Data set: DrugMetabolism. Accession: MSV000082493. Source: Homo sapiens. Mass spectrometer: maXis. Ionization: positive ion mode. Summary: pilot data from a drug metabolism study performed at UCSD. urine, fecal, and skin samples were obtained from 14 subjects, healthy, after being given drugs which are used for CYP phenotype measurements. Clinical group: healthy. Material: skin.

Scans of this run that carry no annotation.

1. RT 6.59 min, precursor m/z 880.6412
99.0768 258
108.0801 258
117.0861 999
137.1026 355
157.1173 255
166.1232 199
175.1304 663
176.1395 196
204.1501 274
224.1654 386
233.1715 706
234.1779 215
291.2125 519
320.7391 187
349.2677 177
378.2808 212
407.2863 174
425.3106 177

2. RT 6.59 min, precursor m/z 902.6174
117.0839 76
186.1194 139
215.1445 66
221.1330 57
262.1912 72
262.2265 59
382.2146 59
411.3700 94
505.3401 74
737.5117 61
899.1510 80
899.6482 125
899.7164 106
900.1599 139
900.2906 121
900.6123 113
900.6541 129
902.6214 999

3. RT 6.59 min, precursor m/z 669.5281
186.1256 75
207.1362 51
237.2235 54
279.1377 53
280.2485 54
315.1472 54
325.1960 98
336.2232 49
350.2511 58
365.1355 150
438.8040 51
497.4076 53
608.4491 53
625.0048 60
661.9349 56
666.5178 54
667.5540 141
669.5298 999

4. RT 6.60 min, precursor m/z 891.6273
115.0723 372
117.0847 630
175.1289 630
186.1232 395
215.1443 349
272.1783 356
273.1885 501
302.2027 346
331.2246 367
355.0735 999
356.0687 315
360.2488 372
371.0982 795
372.1010 493
503.3302 310
621.4233 398
887.6053 330
888.5931 444

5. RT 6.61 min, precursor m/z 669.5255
95.0791 33
109.0944 31
227.0906 30
228.2007 34
243.1280 32
253.2153 30
255.2392 52
276.1474 31
313.1625 32
325.0859 32
365.1339 60
427.2858 30
565.4763 31
643.5931 48
644.6122 30
666.1090 34
667.5447 36
669.5311 999

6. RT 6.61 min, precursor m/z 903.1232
101.0908 43
186.1249 41
317.8870 43
320.1794 40
394.3611 39
479.2712 54
563.3730 37
621.4147 44
853.5729 35
899.1574 47
899.6481 39
900.1490 40
900.2952 66
900.6196 39
900.6700 61
901.1599 43
901.6143 474
903.1198 999

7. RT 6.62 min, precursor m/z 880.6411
87.0387 276
99.0751 206
101.0914 231
108.0814 229
115.0712 479
117.0851 498
137.1031 313
157.1209 290
159.1342 203
166.1243 335
175.1311 767
233.1748 514
262.1924 230
291.2149 999
292.2226 231
349.2599 328
407.2996 192
425.3121 175

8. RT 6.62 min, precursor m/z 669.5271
148.1147 19
175.1327 18
181.1211 20
195.1439 30
199.1248 26
233.1520 45
285.1819 20
298.6717 28
337.1194 22
365.1253 47
383.0514 19
558.6732 20
611.0760 20
644.5756 19
648.6666 35
666.5447 23
667.5317 68
669.5283 999

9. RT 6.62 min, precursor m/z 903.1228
99.0763 37
227.1954 31
435.2316 34
564.3815 34
621.4230 42
679.4636 61
737.5116 42
738.5152 31
795.5463 37
853.5718 32
895.2629 31
899.6449 87
899.9691 53
900.1590 114
900.6384 74
901.1556 40
901.6205 348
903.1227 999

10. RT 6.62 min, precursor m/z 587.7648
99.0741 360
108.0802 935
115.0739 282
117.0853 999
137.1011 360
145.1019 102
157.1197 250
166.1240 215
175.1310 595
188.9414 107
204.1527 197
227.2056 96
233.1746 331
261.1342 154
292.2167 122
558.0156 177
583.9889 107
586.0422 366

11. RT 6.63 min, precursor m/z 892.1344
99.0739 445
117.0863 631
175.1288 604
186.1203 999
215.1415 982
244.1615 760
273.1865 518
302.2036 674
447.2903 465
505.3336 574
561.3644 428
563.3729 408
621.4149 614
679.4613 647
737.5067 820
795.5460 684
888.1078 451
888.6020 531

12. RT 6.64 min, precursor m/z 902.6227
115.0692 29
157.1208 23
175.1177 17
229.1460 17
233.1769 18
317.1982 19
349.2585 16
447.2871 25
503.3180 17
563.3978 19
679.4613 29
737.5020 19
893.7169 17
898.6902 19
899.6598 22
900.1457 92
900.6471 98
902.6248 999

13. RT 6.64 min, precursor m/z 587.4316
87.0396 312
99.0731 137
108.0801 999
115.0738 270
117.0860 737
133.0803 105
137.1022 809
166.1246 347
175.1299 966
177.1070 112
195.1429 155
215.1233 112
233.1755 539
291.2135 232
349.2596 165
367.2631 167
504.2209 117
558.0195 177

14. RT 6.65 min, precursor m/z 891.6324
99.0746 500
101.0912 618
115.0704 485
117.0865 626
157.1165 479
175.1298 572
186.1229 775
215.1427 573
233.1732 567
244.1633 775
273.1851 561
302.2070 767
389.2627 482
621.4202 528
679.4645 581
887.5979 669
888.0954 999
888.6064 694

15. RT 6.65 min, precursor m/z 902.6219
117.0867 33
157.1230 27
175.1310 27
186.1216 43
233.1769 19
302.7091 27
418.8029 20
563.3727 36
737.5142 32
795.5450 45
891.6237 25
899.1207 18
899.6105 25
900.1450 135
900.2702 18
900.6436 77
900.7107 22
902.6220 999

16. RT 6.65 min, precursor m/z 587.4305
87.0397 159
99.0771 354
108.0815 928
108.1040 116
115.0710 281
117.0865 999
135.1011 142
137.1024 422
157.1226 306
166.1228 149
175.1283 539
233.1710 463
291.2149 185
309.2243 185
367.2743 301
368.2691 195
425.3002 104
483.3428 149

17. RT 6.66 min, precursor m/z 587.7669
87.0384 181
99.0758 268
101.0900 136
108.0808 999
115.0698 195
117.0858 873
118.0876 168
137.1031 567
157.1185 324
166.1264 277
175.1303 737
176.1376 105
204.1523 168
233.1734 306
234.1785 108
291.2169 140
558.0128 105
586.0522 229

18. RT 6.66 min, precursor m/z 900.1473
101.0922 256
157.1234 241
175.1280 235
177.1110 361
186.1229 711
233.1712 999
244.1652 419
291.2267 225
447.2930 246
505.3545 267
506.3425 298
621.4194 429
679.4698 408
737.4997 507
738.5206 298
853.6024 230
898.1602 392
900.1483 983

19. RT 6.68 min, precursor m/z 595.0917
81.0228 230
87.0389 498
99.0756 297
108.0809 790
117.0868 999
137.1028 472
157.1161 359
166.1258 633
175.1306 604
195.1460 359
195.8025 281
206.1371 449
215.1460 292
224.1640 237
233.1743 767
244.1653 318
291.2130 354
505.3379 258

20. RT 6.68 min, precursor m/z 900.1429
99.0743 260
117.0830 283
157.0984 401
159.1342 214
175.1315 292
177.1184 306
197.1129 219
383.3738 214
418.2937 328
505.3364 260
563.3794 429
564.3848 237
642.7975 210
679.4605 575
737.5137 452
738.5019 301
891.6250 233
900.1458 999

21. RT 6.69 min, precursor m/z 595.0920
81.0249 199
99.0761 280
101.0909 216
108.0805 972
117.0857 999
137.1030 983
157.1163 244
166.1229 442
175.1306 671
195.1449 228
195.8019 460
206.1357 222
215.1461 317
233.1718 375
253.1936 201
279.1989 191
447.2927 531
505.3350 292

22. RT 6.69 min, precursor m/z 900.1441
101.0860 202
115.0703 222
157.1165 269
175.1418 155
186.1202 306
227.1674 172
237.1098 172
273.6962 141
473.8616 178
505.3342 343
621.4349 168
679.4634 282
737.4861 165
738.5054 198
795.5233 151
796.5544 175
853.5978 175
900.1518 999

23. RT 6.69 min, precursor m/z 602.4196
81.0234 223
117.0892 270
155.0757 214
175.1287 267
193.7726 316
227.2005 999
228.2033 254
233.1751 258
247.8291 220
261.1331 298
273.1844 242
328.1754 189
365.1301 261
380.2589 214
389.2582 236
438.2797 251
447.2876 326
505.3457 239

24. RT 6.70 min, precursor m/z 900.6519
87.0363 108
117.0853 291
157.1162 191
186.1221 168
233.1729 149
313.1985 110
331.2070 102
389.2695 118
447.2941 203
505.3294 107
563.3809 181
621.4189 147
679.4576 274
680.4722 105
737.5161 122
795.5397 122
853.5840 107
900.6478 999

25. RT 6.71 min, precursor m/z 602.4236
117.0865 319
193.7698 270
215.1346 147
227.2011 999
232.1083 165
233.1109 175
247.8335 147
261.1381 190
267.8457 187
290.1546 159
302.2086 239
342.2209 359
365.1302 199
380.2413 184
389.2508 196
447.3000 181
496.3245 285
554.8818 172

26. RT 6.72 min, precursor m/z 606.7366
99.0737 112
108.0781 274
117.0857 192
174.0692 232
175.0914 306
175.1228 357
176.0598 112
193.7666 349
194.1047 168
227.1975 999
228.2016 157
232.1092 202
251.0592 112
261.1240 112
291.1567 130
357.1987 115
358.6986 213
604.4153 139

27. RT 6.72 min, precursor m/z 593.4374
87.0374 153
99.0750 285
101.0883 188
108.0804 999
117.0865 408
137.1030 599
157.1186 366
175.1297 909
186.1224 358
195.1480 498
195.8053 175
215.1551 238
233.1721 238
273.1832 158
331.2063 155
447.2939 300
505.3363 293
563.3805 333

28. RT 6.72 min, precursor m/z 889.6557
117.0867 866
157.1021 415
157.1198 514
175.1300 706
186.1221 949
215.1427 676
233.1752 576
244.1637 999
273.1874 772
302.2078 962
360.2504 450
389.2525 556
447.2885 553
563.3743 792
621.4143 491
679.4633 624
737.5016 550
795.5466 538

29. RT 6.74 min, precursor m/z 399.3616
97.0675 71
109.0596 127
115.9598 125
133.0960 103
133.9689 65
135.1116 103
149.0510 62
149.9902 77
163.0718 79
329.9891 69
346.9877 64
347.9956 103
367.9818 101
378.0048 75
397.2950 73
397.3418 114
397.3799 148
399.3642 999

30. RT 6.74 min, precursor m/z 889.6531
101.0905 452
117.0861 843
157.1180 556
175.1284 556
186.1208 672
215.1437 499
244.1652 685
273.1865 999
302.2067 506
331.2295 461
447.2992 532
505.3361 470
563.3767 646
621.4233 500
679.4633 509
737.5043 446
795.5401 439
853.5901 451

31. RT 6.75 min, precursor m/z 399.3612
97.0598 137
109.0570 60
115.9596 93
163.0686 169
177.1243 45
179.9704 74
189.1650 60
191.1796 45
207.2101 40
299.1612 48
336.9899 59
358.9813 40
367.9961 85
378.0005 285
381.3542 54
386.9891 61
397.2983 46
399.3626 999

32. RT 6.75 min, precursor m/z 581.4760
108.0828 29
121.1001 29
124.0940 35
228.0365 30
232.1179 31
264.2436 58
267.1562 91
281.2461 34
282.2748 32
325.3126 32
337.1135 37
411.3675 40
430.0140 31
558.0112 42
563.5057 40
563.5444 41
579.3154 34
581.4713 999

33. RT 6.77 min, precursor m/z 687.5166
99.0760 92
101.0868 63
108.0808 81
115.0687 128
117.0870 352
137.0992 99
166.1252 171
175.1296 154
224.1657 65
233.1717 108
309.2812 90
569.3153 135
570.3278 61
625.3789 263
626.3903 116
685.4365 114
685.4951 100
687.5156 999

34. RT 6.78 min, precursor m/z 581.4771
108.0796 36
117.0937 35
140.1134 36
175.1304 36
274.2028 36
279.2262 39
298.2274 36
337.1003 41
411.3596 146
412.3666 52
413.3663 40
557.9624 36
558.0172 61
578.3948 47
578.6665 85
579.5437 40
579.6779 81
581.4790 999

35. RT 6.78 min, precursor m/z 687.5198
101.0896 80
108.0802 104
117.0859 149
137.1018 74
146.1087 43
175.1312 72
215.1487 52
233.1719 81
309.2776 75
407.2925 43
513.2574 74
569.3218 85
570.3131 47
625.3857 157
626.3940 52
684.5521 112
685.4589 52
687.5159 999

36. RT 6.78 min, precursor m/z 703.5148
108.0807 144
115.0705 70
117.0878 166
137.1051 102
157.1192 70
175.1299 178
232.1051 74
290.8420 70
329.2995 92
344.8923 74
349.2606 112
365.1356 999
366.1373 152
369.1591 68
521.2994 80
609.3839 74
685.8740 66
699.5898 64

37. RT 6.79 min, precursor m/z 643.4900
99.0732 62
117.0859 112
290.1596 75
327.1316 81
330.1755 75
367.2428 66
375.7183 70
377.1988 70
387.2260 64
446.2932 66
489.8457 79
561.3734 68
601.5046 64
640.5078 66
641.2098 73
641.2681 64
641.5469 68
643.4919 999

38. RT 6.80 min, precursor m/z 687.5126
111.0828 72
115.0697 95
117.0825 79
137.1050 72
175.1230 162
204.1505 74
209.0115 79
235.1580 76
277.2110 72
287.3305 92
291.2274 74
317.8829 97
513.2544 88
603.0175 72
625.3780 99
684.5463 148
685.4351 113
687.5125 999

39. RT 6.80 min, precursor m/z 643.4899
133.0824 68
149.0563 65
175.1276 86
186.1237 58
200.1548 56
213.1147 53
218.0817 46
233.1041 53
239.1127 49
262.1945 49
285.1673 46
337.1052 60
351.7261 44
367.1773 44
635.4409 58
641.3275 54
641.5262 111
643.4880 999

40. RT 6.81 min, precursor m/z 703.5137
87.0381 77
99.0752 88
101.0903 177
108.0805 94
115.0730 82
117.0859 322
137.1020 98
157.1160 114
166.1229 212
171.0996 77
175.1267 269
193.1460 67
233.1728 281
291.2160 80
365.1349 999
366.1426 161
683.0320 92
700.5518 73

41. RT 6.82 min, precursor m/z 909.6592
101.0925 204
108.0806 222
115.0717 269
117.0875 342
137.1021 421
157.1198 413
159.1344 182
166.1226 354
175.1307 811
176.1327 192
204.1512 198
231.1577 168
233.1733 999
262.1968 283
291.2125 512
320.2397 303
320.7397 182
905.6924 200

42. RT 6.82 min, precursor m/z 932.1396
108.0775 45
117.0844 77
173.0840 37
206.1315 37
214.1300 36
233.1735 77
235.1561 49
264.1839 36
293.2140 65
636.9340 58
651.4844 37
737.5028 72
928.1507 49
929.1677 107
929.6767 121
930.0996 41
930.6336 415
932.1440 999

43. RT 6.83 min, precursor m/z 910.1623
87.0375 366
99.0741 222
101.0910 379
108.0799 505
117.0859 448
118.0895 221
157.1176 312
159.1342 260
166.1225 404
175.1288 999
195.1454 239
204.1530 327
224.1696 203
233.1727 955
262.1941 320
291.2141 324
291.7129 196
599.4407 208

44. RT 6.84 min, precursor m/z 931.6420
157.0998 32
186.1224 69
215.1505 38
217.1749 29
331.2056 23
371.2597 24
372.2973 33
389.2517 34
448.2900 25
563.4067 25
737.5175 30
743.6769 35
854.5672 25
927.7071 30
928.6739 59
929.1669 131
929.6622 204
931.6408 999

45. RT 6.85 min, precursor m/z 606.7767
79.0595 132
87.0412 95
99.0745 206
108.0806 765
117.0850 999
137.1002 295
157.1173 124
166.1238 284
175.1306 808
195.1449 245
204.1526 147
233.1704 462
289.1981 97
291.2084 173
309.2258 134
365.1335 132
367.2658 189
604.4126 95

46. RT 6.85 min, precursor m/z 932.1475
175.1269 20
206.1342 34
233.1729 28
244.1674 34
273.1910 32
331.2349 20
360.2524 22
505.3290 31
563.3738 39
679.4598 29
737.4958 24
853.5895 23
927.6780 21
929.1608 90
929.6729 90
930.1818 42
930.6339 185
932.1435 999

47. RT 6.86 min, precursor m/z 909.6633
87.0398 149
99.0762 280
101.0913 323
108.0791 254
115.0689 329
117.0878 511
137.1018 362
157.1196 315
159.1344 201
166.1257 248
175.1295 999
195.1465 180
204.1507 305
233.1719 875
262.1962 455
291.2148 614
320.2346 321
349.2547 250

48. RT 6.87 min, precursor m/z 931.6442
101.0915 19
117.0870 35
175.1332 35
186.1239 43
206.1369 24
215.1365 24
331.2328 23
360.2479 21
563.3763 27
621.4077 28
679.4634 39
737.4992 32
795.5479 58
928.6404 27
929.1675 88
929.6655 88
930.1091 20
931.6420 999

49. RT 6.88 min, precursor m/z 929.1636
81.0213 164
157.1201 354
215.1396 148
244.1690 232
389.2553 164
447.2925 409
505.3379 257
563.3763 253
564.3674 177
679.4243 156
679.4592 350
680.4981 169
738.5054 185
849.6536 148
911.6357 253
920.6714 156
927.1876 228
929.1669 999

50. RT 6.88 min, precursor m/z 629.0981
99.0764 125
108.0777 117
117.0848 158
137.1024 151
174.0700 133
175.1357 287
193.7696 115
195.1090 115
203.0944 178
204.1519 125
215.1414 94
233.1709 217
358.2001 131
621.4072 170
625.5005 139
626.5103 115
627.1003 111
629.0938 999

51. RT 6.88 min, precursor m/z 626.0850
540.0048 36
541.0081 24
622.0280 204
623.0327 999
624.0318 212

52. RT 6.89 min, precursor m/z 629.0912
99.0742 68
108.0816 209
115.0714 101
117.0883 190
137.1018 239
175.1316 123
193.7719 91
204.0868 87
213.1174 73
232.1096 135
286.8576 75
290.1527 82
328.1664 73
389.2575 123
438.2874 86
444.2593 107
458.3129 70
629.0960 999

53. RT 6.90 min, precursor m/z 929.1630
115.0688 115
117.0854 130
186.1205 195
233.1740 175
244.1589 115
273.1843 200
302.2095 105
331.2257 195
447.2881 117
505.3266 200
563.3759 130
621.4218 245
679.4598 242
680.4702 147
737.4979 127
925.1068 115
926.6861 125
929.1606 999

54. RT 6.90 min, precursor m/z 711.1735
108.0789 67
117.0852 169
133.0804 72
137.1052 163
173.1153 68
175.1294 79
176.1322 79
177.1173 118
186.1226 116
215.1466 91
233.1810 82
360.2441 86
365.1353 999
366.1379 269
367.1223 89
707.5792 116
708.5800 132
709.6033 75

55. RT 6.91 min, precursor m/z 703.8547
99.0771 88
101.0892 194
108.0809 92
117.0862 399
117.9513 86
137.1053 143
157.1169 75
166.1239 125
175.1303 307
231.1528 89
233.1709 109
234.1867 76
291.2186 75
349.2597 135
365.1350 999
366.1399 117
367.2722 82
701.5347 89

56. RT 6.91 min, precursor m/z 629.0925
108.0816 146
117.0869 185
157.1183 215
166.1200 107
174.0749 119
175.0870 111
194.7705 101
195.1441 103
233.1729 91
247.8275 104
261.1349 114
290.1498 142
357.1908 96
358.1987 104
447.2998 121
539.2514 98
626.0469 103
629.0952 999

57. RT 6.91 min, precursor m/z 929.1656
117.0831 140
175.1286 152
186.1215 365
206.1420 131
215.1422 131
264.1866 112
281.1753 110
447.3028 117
505.3307 185
563.3752 115
621.4186 213
679.4562 534
737.4981 140
795.5601 171
874.5453 108
911.6306 126
927.1774 159
929.1698 999

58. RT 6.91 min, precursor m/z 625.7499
245.9353 24
289.9414 21
393.9700 23
475.9891 21
477.9879 37
540.0049 86
558.0176 25
622.0284 999
623.0319 623
624.0336 130

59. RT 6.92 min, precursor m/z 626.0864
541.0080 33
622.0293 180
623.0309 999
624.0347 182

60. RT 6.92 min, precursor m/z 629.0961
81.0612 61
101.0905 65
108.0796 145
117.0845 126
159.1326 70
166.1200 81
175.0914 66
175.1284 187
186.1254 68
194.7711 82
195.1407 77
232.7999 88
233.1116 70
233.1739 108
261.1284 114
328.1797 86
329.1825 78
629.0980 999

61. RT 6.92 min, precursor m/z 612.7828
81.0252 207
99.0731 216
101.0914 345
108.0806 999
117.0860 482
137.1013 654
159.1330 225
166.1256 318
175.1302 824
186.1208 447
195.1472 421
195.8004 424
215.1468 745
233.1702 473
273.1904 225
331.2020 205
447.2954 628
563.3748 210

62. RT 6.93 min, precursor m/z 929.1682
99.0744 231
117.0862 268
175.1299 335
244.1613 214
251.1758 153
273.1837 315
302.2101 240
389.2510 289
505.3334 196
621.4189 335
679.4353 196
737.5030 292
738.4911 162
795.5269 179
911.6376 156
921.1638 162
927.2062 234
929.1734 999

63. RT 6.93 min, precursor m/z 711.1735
87.0374 107
99.0737 120
108.0814 397
117.0848 259
137.1027 105
157.1208 235
166.1216 120
175.1280 211
195.1440 132
365.1359 999
366.1391 446
383.2463 87
447.2943 195
621.4199 101
707.5928 140
708.5227 101
709.4926 203
709.5956 132

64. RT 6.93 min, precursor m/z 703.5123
99.0747 293
101.0906 216
108.0810 266
115.0704 202
117.0853 825
118.0865 118
137.1044 205
157.1189 246
159.1324 102
166.1246 160
175.1290 758
176.1371 137
233.1695 324
291.2154 222
349.2610 110
365.1371 999
366.1392 230
465.3413 100

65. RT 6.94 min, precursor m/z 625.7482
245.9363 23
331.9549 22
393.9706 29
475.9913 30
477.9868 28
540.0043 73
541.0078 28
558.0154 26
622.0291 999
623.0329 695
624.0336 130

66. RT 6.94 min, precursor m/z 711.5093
87.0381 268
99.0724 230
101.0898 268
108.0789 230
117.0849 525
137.1003 388
157.1236 247
159.1294 196
175.1296 237
195.1462 281
233.1786 350
291.2146 196
365.1349 999
366.1375 985
367.1380 189
389.2623 209
447.3005 179
505.3516 220

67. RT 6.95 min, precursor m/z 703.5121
108.0796 164
115.0698 91
117.0842 305
137.1009 77
159.1315 68
166.1251 259
175.1290 676
176.1314 143
233.1768 321
234.1691 95
259.1058 79
262.1954 73
291.2148 226
309.2704 79
349.2524 95
365.1354 999
366.1461 143
367.2674 75

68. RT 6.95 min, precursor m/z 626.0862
540.0054 22
541.0081 32
622.0287 172
623.0312 999
624.0357 197

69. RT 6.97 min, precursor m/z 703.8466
87.0401 65
99.0754 135
101.0918 134
108.0794 193
115.0711 69
117.0868 377
118.0936 66
137.1043 122
166.1261 93
175.1291 481
195.1475 120
233.1779 225
292.2149 65
349.2604 69
365.1356 999
366.1399 192
407.2592 62
409.2962 62

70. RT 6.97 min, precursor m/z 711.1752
99.0743 243
108.0807 416
115.0699 164
117.0865 379
137.1012 372
157.1178 166
166.1251 179
173.1124 132
175.1294 352
195.1457 182
244.1591 177
255.1494 152
259.8475 136
293.1987 139
365.1365 999
366.1382 686
447.2990 202
505.3353 252

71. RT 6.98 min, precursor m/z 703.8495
99.0754 273
101.0889 83
108.0784 116
115.0702 233
117.0858 545
137.1021 145
157.1180 154
166.1285 182
175.1302 432
233.1725 177
234.1754 73
291.2184 113
365.1362 999
366.1448 145
523.3834 110
542.4066 74
599.4443 73
701.5248 86

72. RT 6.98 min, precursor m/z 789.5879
99.0750 232
108.0824 186
117.0875 346
157.1189 117
166.1245 234
175.1310 317
186.1212 112
195.1471 129
215.1420 148
224.1660 125
233.1717 303
253.1950 122
283.2605 157
447.2887 183
785.6089 277
786.6097 250
787.6246 145
789.5878 999

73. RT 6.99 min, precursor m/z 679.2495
117.0928 34
337.1044 527
338.1077 136
339.1126 23
365.0816 40
365.1349 999
366.1373 332
367.1329 42

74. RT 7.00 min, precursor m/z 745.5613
99.0741 72
101.0903 79
117.0851 203
157.1219 57
175.1277 79
177.1416 50
204.1502 62
233.1790 46
244.1718 60
291.2144 58
309.2769 46
356.1979 47
368.6894 48
425.4203 46
741.5875 54
742.4122 51
742.5898 111
745.5587 999
